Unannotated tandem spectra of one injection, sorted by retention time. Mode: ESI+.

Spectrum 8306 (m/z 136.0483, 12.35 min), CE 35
91.054 5
136.048 100

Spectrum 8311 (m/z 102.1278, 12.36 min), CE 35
74.096 2
102.128 100

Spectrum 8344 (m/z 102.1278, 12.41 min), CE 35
74.097 2
102.128 100

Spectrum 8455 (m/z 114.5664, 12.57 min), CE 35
72.081 24
86.071 100

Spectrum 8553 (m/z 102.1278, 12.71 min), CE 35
74.097 2
102.128 100

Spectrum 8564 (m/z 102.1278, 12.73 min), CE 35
74.097 2
102.128 100

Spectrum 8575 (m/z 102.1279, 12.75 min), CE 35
74.097 2
102.128 100

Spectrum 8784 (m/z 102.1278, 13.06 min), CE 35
74.097 2
102.128 100

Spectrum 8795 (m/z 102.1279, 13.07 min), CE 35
74.097 2
102.128 100

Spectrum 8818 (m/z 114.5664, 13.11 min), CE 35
72.081 16
86.071 100

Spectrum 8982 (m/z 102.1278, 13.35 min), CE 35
74.097 3
102.128 100

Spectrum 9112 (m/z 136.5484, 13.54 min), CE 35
91.054 100

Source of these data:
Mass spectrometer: Thermo Orbitrap Exploris 480
Run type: pooled QC
This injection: chromatography: Reversed phase; ACQUITY UPLC HSS C18 (100 x 2.1mm,1.8um); sample source: Solvent Mixture
Study: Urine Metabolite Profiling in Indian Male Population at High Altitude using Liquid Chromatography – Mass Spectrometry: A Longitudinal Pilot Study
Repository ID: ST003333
